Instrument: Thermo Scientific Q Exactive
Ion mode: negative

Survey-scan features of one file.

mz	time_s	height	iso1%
247.068	734	1.4e6	-
302.155	734	1.3e6	-
221.053	736	6.0e7	0
220.049	736	5.1e6	-
366.150	736	2.0e6	-
222.046	736	1.6e6	-
73.029	736	4.6e5	-
184.995	737	2.7e6	-
104.034	737	1.0e6	-
244.974	737	8.7e5	-
327.100	737	6.8e5	-
89.024	738	1.0e6	-
87.027	740	1.0e6	-
94.038	740	4.4e5	-
76.039	741	7.1e5	-
371.159	743	3.1e7	0
370.156	743	4.8e6	-
246.100	743	2.4e6	-
74.999	743	2.2e6	-
104.034	743	1.3e6	-
244.975	743	1.1e6	-
231.081	743	1.1e6	-
565.228	743	9.8e5	-
431.180	743	8.6e5	-
223.056	743	7.6e5	-
74.003	743	7.2e5	-
118.000	743	5.4e5	-
123.004	743	4.8e5	-
185.076	744	2.8e8	0
92.034	744	7.6e7	0
184.073	744	2.3e7	-
136.051	744	8.8e6	-
244.094	744	8.2e6	-
89.043	744	4.4e6	2
166.062	744	2.8e6	-
100.030	744	2.6e6	-
117.038	744	2.5e6	-
183.069	744	2.0e6	-
131.044	744	1.9e6	-
122.045	744	1.8e6	-
126.905	744	1.2e6	-
135.048	744	6.1e5	-
309.132	744	5.5e5	-
245.097	745	1.1e8	0
74.023	745	3.7e7	0
118.041	745	3.6e7	0
123.048	745	3.3e7	-
105.038	745	2.3e7	-
149.055	745	2.0e7	-
154.062	745	6.6e6	-
90.019	745	5.5e6	-
91.031	745	2.9e6	-
148.051	745	1.7e6	-
73.020	745	1.5e6	-
87.027	745	1.0e6	-
89.024	745	9.7e5	12
179.056	745	9.1e5	11
103.022	745	5.7e5	-
167.065	747	3.3e7	0
92.063	747	9.9e5	-
186.080	747	7.0e5	-
102.046	747	5.2e5	-
74.044	748	6.7e5	-
120.057	748	5.3e5	-
118.082	748	5.1e5	-
153.059	748	5.0e5	-
379.145	750	1.4e7	-
378.149	750	3.4e6	-
377.145	750	5.4e5	-
221.159	750	5.2e5	-
378.142	751	2.0e6	-
227.086	752	6.3e5	-
165.019	754	4.8e5	9
73.029	755	5.2e5	-
222.134	759	6.0e5	-
265.083	761	8.9e5	11
105.989	781	4.4e5	-
265.083	783	1.4e6	12
115.051	786	5.8e5	-
172.958	798	5.0e5	-
174.992	799	5.4e5	4
201.025	805	1.8e6	6
359.125	805	4.3e5	17
146.966	806	2.0e6	-
259.091	806	1.5e6	8
203.028	806	1.2e6	5
200.054	806	8.0e5	7
304.134	808	2.2e6	4
131.035	808	6.0e5	-
118.010	808	4.8e5	-
286.124	811	2.0e6	4
119.054	811	1.5e6	2
117.019	811	9.1e5	4
72.009	811	7.7e5	4
118.092	811	4.6e5	5
164.038	812	2.5e6	6
123.902	812	1.8e6	1
118.051	813	3.4e7	0
292.016	813	1.1e6	-
235.953	815	5.9e5	-
334.063	815	5.0e5	6
103.003	818	1.8e6	4
114.936	821	1.1e6	-
74.024	822	6.9e6	2
145.062	823	2.7e6	5
116.934	823	5.1e5	-
146.046	825	2.3e6	5
440.132	828	9.2e5	19
219.562	828	9.0e5	20
236.952	831	2.9e6	-
278.000	831	7.8e5	3
245.075	831	5.0e5	7
416.144	831	4.8e5	-
300.193	831	4.4e5	13
104.035	832	1.1e7	2
115.921	838	2.4e6	-
75.008	839	2.5e6	-
115.040	839	5.3e5	-
96.960	840	6.3e7	0
194.927	840	1.7e7	-
196.885	840	4.2e6	-
174.937	840	2.5e6	-
216.909	840	1.7e6	-
252.914	840	1.6e6	-
196.923	840	1.5e6	-
179.882	840	7.2e5	-
226.830	840	7.0e5	-
260.839	840	4.9e5	-
97.959	840	4.9e5	-
259.839	842	4.2e6	-
197.885	842	4.7e5	14
294.831	843	1.3e6	25
96.991	843	5.9e5	-
270.925	843	4.5e5	-
272.883	846	2.9e6	-
216.853	846	1.3e6	-
192.911	846	1.1e6	-
314.930	846	5.1e5	15
194.906	848	2.0e7	-
195.905	848	3.2e6	10
115.920	848	1.8e6	-
196.902	848	5.9e5	-
273.883	848	5.5e5	7
161.913	848	5.5e5	-
237.952	848	5.2e5	9
132.900	848	5.0e5	-
240.870	848	4.3e5	-
134.894	849	9.3e6	-
236.952	849	3.5e6	3
136.891	849	3.1e6	-
99.926	849	1.3e6	-
135.894	849	1.1e6	5
235.953	849	5.6e5	-
118.927	849	4.4e5	-
116.928	850	1.5e7	-
117.928	850	1.8e6	8
114.934	850	7.9e5	-
278.981	852	1.4e6	7
242.051	852	5.3e5	-
179.056	853	4.6e6	6
239.077	853	3.9e6	8
284.098	855	1.1e6	8
98.972	855	7.4e5	-
298.114	855	6.4e5	11
156.928	859	9.0e5	-
353.149	860	1.2e6	-
413.170	860	1.1e6	-
158.970	860	1.1e6	-
158.939	863	1.0e6	-
156.990	865	1.3e8	4
294.903	865	2.0e6	5
114.980	865	9.1e5	2
142.975	865	6.1e5	10
137.996	865	5.8e5	-
202.012	865	5.5e5	6
212.957	865	4.6e5	5
254.967	866	4.0e6	6
352.944	866	1.9e6	8
310.934	866	1.2e6	6
276.972	866	7.7e5	7
392.880	866	7.2e5	6
408.911	866	5.6e5	8
252.892	866	5.6e5	-
156.928	872	1.1e6	4
83.025	873	7.5e5	5
239.016	874	1.7e6	-
94.980	887	2.1e6	-
134.894	889	6.8e5	-
116.928	893	4.8e6	-
126.905	893	4.7e6	-
194.905	893	1.2e6	-
158.939	893	9.0e5	-
238.994	893	8.4e5	6
236.952	893	5.2e5	-
117.928	893	4.9e5	-
176.983	893	4.6e5	-
146.965	895	1.5e6	-
172.957	895	1.3e6	-
104.035	895	8.9e5	-
204.970	895	8.4e5	-
196.994	895	8.1e5	-
154.947	895	7.0e5	-
154.062	895	6.0e5	8
260.998	895	4.9e5	-
155.001	896	2.7e6	4
286.973	896	6.6e5	-
246.981	897	4.2e6	5
181.009	899	1.2e7	4
119.017	899	1.0e7	3
179.038	899	8.5e6	5
99.006	899	7.7e6	2
328.984	899	3.8e6	7
368.976	899	1.0e6	8
221.030	899	6.0e5	-
200.054	899	5.9e5	-
120.016	899	5.7e5	12
360.989	899	5.6e5	-
180.037	899	4.9e5	-
186.038	899	4.5e5	-
263.012	900	1.3e7	7
140.963	900	9.0e6	-
320.997	900	1.5e6	9
402.999	900	1.3e6	13
485.002	900	9.4e5	15
116.972	900	9.1e5	-
614.985	900	9.0e5	-
450.979	900	8.5e5	-
680.957	900	6.3e5	-
410.987	901	6.2e6	-
492.990	901	5.5e6	-
127.001	901	2.7e6	-
346.018	901	1.5e6	-
428.021	901	1.1e6	-
532.982	901	9.3e5	-
567.005	901	7.0e5	-
649.009	901	4.6e5	-
141.070	903	9.4e6	-
122.022	904	8.5e5	-
844.963	904	7.2e5	-
762.960	904	6.1e5	22
553.987	905	4.8e5	-
627.975	905	8.1e5	-
142.996	905	8.0e5	-
140.998	906	7.0e5	-
141.035	906	6.0e5	-
709.978	906	8.3e5	22
586.973	906	5.6e5	43
140.999	906	4.9e5	-
141.070	909	1.1e7	-
668.976	909	7.6e5	-
778.991	909	6.7e5	-
533.991	910	1.1e6	-
657.999	912	1.5e6	-
575.996	912	1.1e6	-
493.993	912	6.5e5	32
926.965	912	6.6e5	-
140.963	913	1.0e7	-
427.018	913	9.8e6	-
304.851	913	1.8e6	-
222.913	913	1.5e6	-
873.983	914	5.0e5	15
127.001	914	2.3e6	13
141.070	916	1.2e7	-
832.982	916	5.3e5	-
140.963	917	1.2e7	-
574.993	917	8.4e6	-
386.781	917	1.5e6	-
698.499	917	8.8e5	48
291.007	917	8.0e5	-
635.014	917	7.0e5	-
143.021	917	7.6e6	-
223.125	917	1.8e6	-
750.980	917	7.1e5	-
222.914	918	2.0e6	-
468.708	918	6.8e5	-
944.506	918	4.8e5	-
594.989	918	4.7e5	-
656.996	919	8.7e6	-
509.021	919	5.2e6	14
780.000	919	1.5e6	22
822.005	919	1.4e6	-
553.010	919	1.4e6	-
373.010	919	8.2e5	-
657.497	919	7.8e5	-
862.504	919	5.7e5	-
142.074	919	5.3e5	17
738.999	919	7.5e6	-
615.994	919	2.2e6	-
645.015	919	2.1e6	-
304.854	919	2.1e6	-
225.024	919	2.1e6	-
604.013	919	1.2e6	-
862.003	919	1.1e6	22
791.981	919	7.0e5	-
914.984	919	4.7e5	-
604.515	919	4.3e5	-
891.525	920	1.1e6	17
769.023	920	5.9e5	-
534.492	920	4.3e5	-
143.023	921	6.6e5	-
140.992	921	4.7e5	-
141.965	922	5.4e5	-
821.503	923	6.5e5	-
903.505	923	6.3e5	-
307.027	923	3.9e6	-
727.018	923	2.6e6	-
809.021	923	2.3e6	-
717.043	923	1.4e6	-
739.500	923	7.6e5	-
891.023	924	1.7e6	-
838.543	924	8.9e5	-
645.517	924	7.5e5	44
141.000	924	5.5e5	-
468.708	924	8.1e5	10
575.494	924	6.2e5	-
390.000	924	6.0e5	-
141.966	924	4.9e5	-
686.017	925	2.7e6	17
697.997	925	2.0e6	24
838.042	925	1.8e6	26
920.044	925	1.3e6	27
616.496	925	8.3e5	-
986.010	925	7.7e5	36
780.501	925	7.5e5	-
305.023	926	2.6e8	9
223.020	926	1.8e8	7
633.035	926	5.2e7	16
715.038	926	3.4e7	17
797.040	926	1.5e7	23
821.001	926	6.2e6	-
961.045	926	3.9e6	25
850.022	926	2.0e6	31
727.520	926	1.2e6	-
973.026	926	9.4e5	69
879.544	926	9.3e5	-
944.005	926	7.9e5	-
961.547	926	6.6e5	148
455.013	926	5.5e5	-
810.023	926	5.0e5	-
550.623	926	4.9e5	-
551.448	926	4.8e5	-
387.026	926	2.1e8	11
551.031	926	7.9e7	14
879.043	926	8.3e6	25
903.004	926	4.5e6	26
143.991	926	2.3e6	-
127.996	926	1.0e6	-
850.524	926	1.0e6	60
756.541	926	8.2e5	31
932.526	926	7.5e5	57
308.030	926	4.6e5	-
141.017	927	8.9e8	4
469.028	927	1.2e8	14
756.039	927	1.8e6	-
932.024	927	1.4e6	31
809.522	927	1.3e6	-
768.521	927	1.2e6	-
797.542	927	9.2e5	7
674.036	927	7.1e5	48
768.020	927	2.8e6	-
985.006	927	2.8e6	-
386.785	927	1.7e6	-
715.539	927	5.6e5	-
304.852	928	2.4e6	-
305.192	928	2.4e6	8
387.267	928	1.7e6	13
469.351	928	8.8e5	10
881.049	928	6.1e5	-
920.545	929	7.9e5	-
551.441	929	5.4e5	-
728.021	929	5.2e5	-
142.073	929	5.1e5	-
127.001	929	2.0e6	-
387.271	929	1.3e6	14
140.998	929	7.8e5	-
469.356	929	7.7e5	-
468.703	930	9.0e5	-
550.617	930	5.1e5	-
635.040	931	1.9e6	15
591.024	931	1.7e6	19
740.002	931	1.5e6	27
686.518	931	1.1e6	-
140.998	931	7.1e5	-
390.033	931	4.8e5	-
563.012	931	4.7e5	-
304.850	931	1.1e6	-
320.996	931	8.5e5	7
209.004	931	5.4e5	-
567.005	931	5.2e5	-
892.025	931	4.6e5	-
141.036	932	9.1e5	-
127.001	932	2.0e6	-
116.972	932	8.0e5	-
141.041	933	5.2e5	-
586.973	933	5.8e5	-
345.015	934	1.8e7	-
696.988	934	9.0e5	-
614.985	934	8.8e5	-
762.960	934	6.5e5	25
844.963	934	5.8e5	27
